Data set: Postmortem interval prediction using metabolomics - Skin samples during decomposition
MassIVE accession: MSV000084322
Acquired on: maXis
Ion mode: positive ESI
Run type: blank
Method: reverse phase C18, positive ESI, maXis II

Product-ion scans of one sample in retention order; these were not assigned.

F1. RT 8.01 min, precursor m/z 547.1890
(233.0648, 15), (243.0989, 12), (320.1557, 18), (337.0454, 21), (337.1063, 100), (337.3324, 5), (338.1171, 10), (339.1128, 12), (341.0364, 4), (341.1881, 9), (430.9947, 10)

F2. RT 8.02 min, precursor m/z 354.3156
(99.0608, 19), (107.0512, 11), (113.0218, 20), (117.0464, 12), (127.0862, 18), (131.0962, 15), (147.0817, 10), (173.1365, 12), (249.9509, 12), (311.1897, 14), (313.2593, 16), (313.2944, 38), (329.2873, 13), (331.2873, 100), (332.2973, 11), (333.2800, 11), (349.3212, 50), (350.3181, 15)

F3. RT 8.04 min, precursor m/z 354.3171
(99.0672, 11), (112.0455, 10), (127.1015, 15), (150.1151, 10), (165.1603, 11), (233.0866, 13), (245.2275, 20), (251.2769, 12), (313.2068, 10), (313.2957, 31), (314.2836, 10), (331.2237, 19), (331.2808, 37), (331.3109, 80), (332.3058, 29), (333.3002, 10), (350.3126, 15), (354.3160, 100)

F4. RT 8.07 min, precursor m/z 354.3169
(85.0978, 7), (87.0142, 7), (117.0703, 7), (121.0664, 9), (135.0836, 7), (145.0621, 10), (211.1646, 8), (295.2520, 7), (296.2904, 8), (313.2861, 28), (314.2968, 12), (331.1917, 8), (331.2972, 100), (332.3058, 25), (333.2570, 9), (333.3143, 8), (349.3160, 9), (354.3191, 90)

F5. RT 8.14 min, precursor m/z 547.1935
(192.9484, 5), (213.0060, 10), (233.0759, 26), (233.1809, 5), (234.0579, 5), (234.0831, 9), (304.2380, 11), (337.1016, 100), (338.0459, 6), (338.1141, 25), (339.0876, 8), (375.1617, 7), (545.3094, 8)

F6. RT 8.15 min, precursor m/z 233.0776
(233.0378, 11), (233.0771, 100), (233.3340, 3), (233.3754, 2)

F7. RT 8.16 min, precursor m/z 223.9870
(125.0915, 16), (155.9725, 26), (170.9725, 21), (187.9587, 20), (200.9425, 22), (200.9726, 100)

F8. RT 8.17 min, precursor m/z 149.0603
(149.0213, 12), (149.0399, 32), (149.0639, 100)

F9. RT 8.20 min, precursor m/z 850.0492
(161.0323, 11), (279.1185, 13), (299.9084, 10), (315.9451, 10), (366.1402, 12), (543.9941, 12), (655.9390, 9), (655.9764, 11), (675.9847, 12), (676.3906, 11), (696.0037, 16), (807.9000, 18), (808.0046, 100), (808.2309, 10), (808.9817, 19), (809.0178, 35), (809.9301, 10), (850.0497, 33)

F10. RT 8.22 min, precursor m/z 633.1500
(92.0531, 5), (285.9959, 6), (298.3174, 5), (301.0650, 6), (337.0754, 13), (341.9941, 6), (357.0649, 6), (371.1053, 9), (372.1016, 8), (373.0706, 6), (373.1056, 5), (432.7375, 5), (446.1269, 5), (447.1360, 5), (449.1261, 6), (480.1665, 5), (588.9406, 5), (633.1563, 100)

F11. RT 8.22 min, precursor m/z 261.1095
(203.1277, 100), (254.8796, 52)

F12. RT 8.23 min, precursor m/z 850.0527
(225.9352, 9), (236.9704, 12), (259.9415, 8), (292.9186, 9), (301.0209, 9), (307.9721, 8), (361.9629, 8), (575.3648, 8), (675.9197, 11), (675.9839, 24), (693.9241, 10), (807.6844, 9), (807.9013, 18), (808.0074, 100), (808.8527, 9), (809.0131, 17), (847.5854, 9), (850.0492, 40)

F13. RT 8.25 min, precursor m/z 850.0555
(97.0991, 9), (245.9307, 9), (269.9488, 11), (276.9546, 10), (297.9418, 13), (319.9187, 9), (320.9356, 9), (337.1021, 15), (479.3372, 8), (534.3779, 11), (591.5701, 10), (655.9506, 17), (676.0013, 18), (807.8615, 10), (808.0059, 100), (809.0002, 11), (809.9940, 14), (850.0565, 53)

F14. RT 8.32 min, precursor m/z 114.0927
(113.0528, 19), (114.0471, 21), (114.0921, 100)

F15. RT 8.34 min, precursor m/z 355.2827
(109.0893, 53), (119.0749, 92), (275.2453, 76), (314.3078, 64), (331.3083, 100), (331.8743, 45)

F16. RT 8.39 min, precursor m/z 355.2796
(107.0536, 76), (113.0046, 100), (184.0770, 84), (220.9093, 39), (222.0068, 78), (233.1958, 64), (257.2235, 72), (264.2109, 43), (294.9307, 55), (331.2946, 51), (332.3010, 81), (350.1555, 64)

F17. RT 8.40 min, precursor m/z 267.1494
(267.0056, 6), (267.1308, 9), (267.1591, 100)

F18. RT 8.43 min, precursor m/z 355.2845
(117.0741, 24), (209.1439, 100), (281.2286, 69), (331.3086, 67), (331.7947, 90)

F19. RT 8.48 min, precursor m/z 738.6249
(107.9673, 2), (162.1129, 3), (233.1843, 3), (236.1477, 36), (237.1462, 4), (238.1520, 3), (239.2498, 2), (313.2528, 3), (337.0779, 3), (337.1069, 3), (365.1437, 4), (395.0525, 4), (456.3613, 3), (474.3790, 13), (500.3688, 4), (501.4023, 3), (736.6254, 5), (738.6241, 100)

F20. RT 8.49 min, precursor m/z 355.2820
(99.0982, 29), (325.0531, 29), (330.8748, 72), (331.2762, 100), (332.3079, 74), (333.0678, 74)

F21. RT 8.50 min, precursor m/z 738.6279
(117.0925, 3), (236.1479, 54), (237.1304, 4), (237.1564, 11), (337.1132, 5), (365.1299, 5), (421.2294, 3), (456.2989, 3), (456.3594, 4), (474.3754, 30), (475.3668, 7), (476.4036, 4), (500.3706, 8), (500.4124, 6), (501.3872, 7), (638.6199, 3), (736.6224, 4), (738.6249, 100)

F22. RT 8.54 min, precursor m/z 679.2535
(337.1021, 56), (338.1017, 11), (365.1326, 100), (366.1393, 31)

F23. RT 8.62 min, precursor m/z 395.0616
(159.1179, 19), (228.2428, 27), (248.1129, 13), (337.1075, 100), (338.0655, 15), (338.1103, 18), (339.0920, 15), (340.1640, 14), (347.7896, 9), (371.0519, 21), (377.2722, 21), (379.1967, 16), (393.2874, 5)

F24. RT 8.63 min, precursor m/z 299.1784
(169.1309, 20), (176.1532, 16), (184.1345, 10), (184.8863, 23), (193.1476, 16), (223.1290, 15), (297.1517, 14), (297.2200, 13), (299.1806, 100)

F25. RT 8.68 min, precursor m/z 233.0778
(187.1308, 100), (220.1810, 69)

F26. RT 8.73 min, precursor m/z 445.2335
(201.0828, 41), (259.0352, 20), (293.0896, 21), (302.9119, 7), (315.0825, 48), (358.9755, 37), (370.9920, 17), (429.0839, 33), (443.3043, 54), (443.3343, 100)

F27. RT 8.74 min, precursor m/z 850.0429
(233.1799, 10), (246.9165, 11), (248.9033, 8), (255.2339, 40), (283.2299, 8), (283.2639, 39), (284.2623, 16), (299.0573, 8), (311.2866, 30), (359.9514, 9), (452.9709, 9), (521.1362, 9), (543.9471, 11), (635.9667, 9), (655.9808, 12), (675.9523, 15), (807.9988, 100), (809.0092, 54)

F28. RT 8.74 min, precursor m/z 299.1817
(141.1111, 21), (239.2243, 8), (270.2591, 18), (272.0316, 12), (280.1979, 11), (283.1474, 7), (297.2318, 13), (297.2574, 18), (299.1827, 100)

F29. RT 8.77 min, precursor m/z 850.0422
(255.2273, 26), (276.9691, 8), (283.2598, 22), (311.2987, 26), (312.3132, 9), (317.9346, 10), (335.2461, 8), (365.1355, 10), (408.2468, 10), (523.9678, 8), (675.9913, 8), (807.8776, 15), (808.0040, 100), (808.9322, 8), (808.9799, 10), (809.0326, 14), (847.6380, 8), (850.0476, 41)

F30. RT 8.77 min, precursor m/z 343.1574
(105.0302, 16), (163.0780, 100), (239.0817, 10), (245.1118, 6), (341.0988, 6), (341.2551, 9), (341.2913, 6)

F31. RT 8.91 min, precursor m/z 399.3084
(271.2086, 10), (337.1060, 19), (341.2118, 7), (364.9493, 7), (399.3066, 100)

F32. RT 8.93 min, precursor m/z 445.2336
(151.0686, 13), (179.0652, 37), (233.0241, 18), (291.1523, 17), (330.2047, 14), (365.1383, 11), (389.1773, 7), (429.0788, 11), (437.9920, 18), (443.1953, 7), (443.3014, 45), (443.3564, 27), (445.2401, 100)

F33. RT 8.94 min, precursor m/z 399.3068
(83.0668, 13), (198.9757, 10), (233.0571, 15), (245.0300, 10), (302.8279, 6), (327.1852, 16), (337.0729, 15), (337.1112, 5), (338.1051, 10), (338.3118, 10), (340.2020, 11), (340.3661, 9), (397.0082, 6), (397.3062, 13), (399.3079, 100)

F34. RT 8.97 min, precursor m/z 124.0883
(123.0811, 23), (123.9518, 22), (124.0887, 100), (124.3636, 7)

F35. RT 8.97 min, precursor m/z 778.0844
(99.0824, 26), (289.1369, 19), (313.0770, 19), (316.9413, 19), (323.1469, 20), (367.2175, 23), (388.9968, 20), (447.9349, 19), (603.4834, 36), (603.5416, 43), (605.5457, 26), (693.9054, 35), (693.9899, 100), (694.9481, 28), (736.0560, 21), (774.6116, 29), (775.5441, 26), (778.0933, 25)

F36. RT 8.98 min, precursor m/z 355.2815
(174.8750, 8), (297.2348, 6), (299.1613, 5), (311.9288, 7), (319.2209, 7), (332.2862, 10), (353.1779, 18), (353.2566, 7), (355.2801, 100)

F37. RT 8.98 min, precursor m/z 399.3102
(337.1158, 13), (381.2934, 8), (397.1660, 6), (397.2677, 4), (399.3109, 100)

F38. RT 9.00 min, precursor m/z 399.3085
(163.1402, 11), (223.1103, 20), (337.0833, 16), (337.1170, 14), (340.0590, 9), (397.2418, 16), (399.3105, 100)

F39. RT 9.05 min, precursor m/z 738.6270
(236.1480, 59), (237.1528, 5), (299.0720, 6), (456.3548, 2), (457.3524, 2), (474.2988, 6), (474.3768, 25), (475.3830, 9), (482.3908, 4), (500.3959, 9), (501.3328, 2), (501.3960, 5), (502.3839, 2), (503.0762, 3), (736.6127, 4), (738.6228, 100)

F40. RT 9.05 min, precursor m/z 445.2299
(259.0013, 35), (259.0330, 18), (307.1468, 28), (315.0690, 29), (315.1013, 30), (333.0924, 24), (371.1531, 25), (389.1555, 54), (411.2291, 34), (422.3784, 38), (442.4212, 17), (443.2934, 72), (443.3261, 100)

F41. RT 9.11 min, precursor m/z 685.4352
(166.1255, 7), (176.1266, 5), (216.1252, 8), (269.1628, 6), (301.2802, 5), (329.0922, 5), (341.3030, 5), (365.1424, 4), (367.1325, 6), (429.3734, 5), (433.3890, 4), (542.4302, 3), (617.5172, 12), (641.9684, 4), (665.5070, 3), (665.6288, 4), (683.3243, 6), (685.4265, 100)

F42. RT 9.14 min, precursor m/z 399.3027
(181.0509, 55), (199.0749, 76), (293.1065, 64), (315.1718, 40), (337.0930, 52), (343.0792, 29), (379.2748, 49), (397.2942, 100)

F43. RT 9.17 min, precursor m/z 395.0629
(337.0320, 16), (337.1025, 100), (337.7774, 6), (338.0757, 20), (338.8383, 9), (339.6992, 5), (339.8800, 8), (367.2106, 20), (393.3053, 13)

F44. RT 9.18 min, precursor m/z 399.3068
(101.0983, 9), (146.0598, 20), (163.0863, 15), (296.3412, 11), (329.1945, 16), (337.0943, 15), (338.2223, 5), (378.6515, 19), (397.2451, 9), (397.2700, 11), (399.3077, 100)

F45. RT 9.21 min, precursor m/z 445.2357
(104.0763, 11), (179.0636, 16), (259.0272, 16), (261.0956, 14), (333.0765, 14), (333.1172, 12), (334.8361, 6), (359.0262, 10), (402.1728, 14), (431.0978, 14), (443.3365, 43), (445.2320, 100)

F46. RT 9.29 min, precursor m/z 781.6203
(115.1040, 1), (184.0738, 1), (233.1845, 1), (256.2350, 2), (256.9647, 2), (299.1500, 2), (337.1084, 2), (341.7210, 2), (449.9245, 1), (497.3770, 3), (602.5239, 1), (693.9913, 2), (694.9755, 2), (736.0627, 2), (737.0358, 1), (737.9639, 1), (779.5523, 1), (781.6107, 100)

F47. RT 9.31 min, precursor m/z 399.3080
(232.1071, 76), (275.1631, 42), (314.0605, 88), (337.1089, 100), (397.2710, 66), (397.2938, 97)

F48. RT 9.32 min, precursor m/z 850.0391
(236.8576, 13), (237.9523, 13), (246.9207, 13), (276.9844, 18), (283.2424, 21), (319.9348, 20), (324.9248, 13), (472.3864, 13), (578.3773, 13), (655.9705, 15), (675.9633, 16), (807.8358, 18), (808.0041, 100), (808.9000, 22), (808.9855, 29), (847.5643, 14), (847.6125, 22), (847.6824, 16)

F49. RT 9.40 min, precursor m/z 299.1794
(138.1373, 100), (169.1238, 82), (204.1798, 40), (253.1509, 100), (257.2791, 58), (282.0701, 69), (297.1625, 92)

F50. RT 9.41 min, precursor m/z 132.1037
(86.1005, 18), (109.0231, 9), (121.9667, 21), (132.1014, 100)

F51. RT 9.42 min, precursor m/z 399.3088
(101.0880, 20), (261.1214, 87), (272.1463, 65), (314.1825, 78), (337.0757, 83), (337.1069, 100), (338.2216, 98), (339.0918, 70), (374.1571, 67), (375.1737, 59), (375.2782, 83), (380.9833, 91)

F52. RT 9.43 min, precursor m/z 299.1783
(163.0802, 100), (193.2029, 97), (241.1461, 84), (279.2336, 19), (297.2415, 84), (297.3419, 30)

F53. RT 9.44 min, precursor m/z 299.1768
(109.0932, 100), (179.1690, 93), (183.1284, 74), (242.2062, 74), (253.1628, 72), (256.1738, 67), (284.7545, 28), (297.1725, 82), (297.2430, 72)

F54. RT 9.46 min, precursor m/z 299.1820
(95.0739, 11), (111.9712, 11), (121.9506, 11), (183.1398, 8), (195.1368, 8), (230.9832, 8), (253.1723, 8), (275.0840, 8), (299.1829, 100)

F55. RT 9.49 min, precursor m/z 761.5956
(111.1222, 29), (126.1006, 27), (227.1235, 27), (236.1535, 100), (283.2631, 35), (365.1397, 26), (445.1972, 41), (446.2481, 41), (482.3566, 43), (564.9172, 41), (600.5267, 31), (646.1337, 31), (673.5329, 54), (674.5432, 47), (686.5535, 46), (745.5951, 29), (759.4529, 42), (759.5721, 31)

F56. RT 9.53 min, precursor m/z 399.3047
(163.0799, 8), (220.2271, 19), (240.9664, 15), (277.1142, 8), (283.1447, 12), (338.1128, 12), (354.0023, 12), (359.9967, 12), (375.9195, 12), (379.3103, 15), (384.1757, 8), (397.3221, 17), (399.3083, 100)

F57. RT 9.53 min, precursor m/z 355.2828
(333.1244, 100), (351.6790, 36)

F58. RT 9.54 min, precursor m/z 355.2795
(351.2114, 14), (353.0793, 5), (353.2654, 10), (355.2759, 100)

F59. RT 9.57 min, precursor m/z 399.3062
(163.0488, 8), (291.1001, 8), (314.2453, 7), (337.0707, 7), (337.0974, 24), (338.1032, 7), (380.3029, 9), (397.2416, 7), (397.2798, 6), (397.3318, 7), (399.3068, 100)

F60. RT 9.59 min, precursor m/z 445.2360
(165.9239, 14), (230.9935, 19), (259.0323, 13), (277.0471, 18), (363.1427, 13), (371.1634, 23), (372.1191, 16), (389.1630, 12), (391.0377, 18), (441.8717, 5), (443.2768, 22), (443.3377, 34), (443.3581, 35), (445.2320, 100)

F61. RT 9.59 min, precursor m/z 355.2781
(191.0261, 100), (251.2106, 73), (293.0931, 54)

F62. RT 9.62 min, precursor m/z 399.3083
(210.9969, 10), (317.1915, 9), (341.2665, 9), (384.0607, 15), (397.2302, 14), (399.3038, 100)

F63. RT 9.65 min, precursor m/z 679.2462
(337.1031, 39), (338.1067, 5), (365.1358, 100), (366.0978, 5), (366.1436, 15), (367.1441, 4)

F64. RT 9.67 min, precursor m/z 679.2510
(337.1002, 37), (338.1069, 14), (365.1328, 100), (366.0866, 4), (366.1338, 24), (367.1346, 5)

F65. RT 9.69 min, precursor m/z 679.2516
(337.1027, 41), (338.1002, 8), (338.1190, 9), (365.1369, 100), (366.0778, 3), (366.1443, 25)

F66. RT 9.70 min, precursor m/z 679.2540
(337.1040, 46), (338.1092, 12), (365.1351, 100), (366.1355, 17), (367.1340, 6)

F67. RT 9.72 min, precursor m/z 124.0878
(123.0762, 20), (123.9612, 32), (124.0374, 4), (124.0527, 14), (124.0856, 100)

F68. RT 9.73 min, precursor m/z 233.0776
(192.9003, 11), (233.0764, 100)

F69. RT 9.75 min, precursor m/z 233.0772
(178.0624, 14), (211.8946, 15), (233.0775, 100)

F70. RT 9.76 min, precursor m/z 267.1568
(178.1662, 17), (249.1446, 6), (251.1973, 21), (265.1336, 16), (267.1534, 100)

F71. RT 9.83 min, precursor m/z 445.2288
(215.1845, 13), (251.0953, 18), (259.0370, 16), (317.0896, 16), (333.1025, 16), (333.1739, 13), (371.1773, 5), (389.1503, 24), (390.1489, 9), (396.9732, 11), (399.2116, 24), (405.2016, 7), (442.9427, 4), (443.3021, 23), (443.3382, 17), (445.2227, 100)

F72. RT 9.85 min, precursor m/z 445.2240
(159.0258, 9), (226.9488, 10), (259.0276, 4), (333.1077, 16), (389.0496, 9), (389.1781, 12), (390.1802, 18), (393.3312, 11), (443.2542, 9), (443.2958, 23), (443.3470, 9), (445.2190, 100)

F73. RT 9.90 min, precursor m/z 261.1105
(96.9136, 5), (261.1108, 100)

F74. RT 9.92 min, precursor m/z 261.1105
(218.0831, 4), (261.1111, 100)
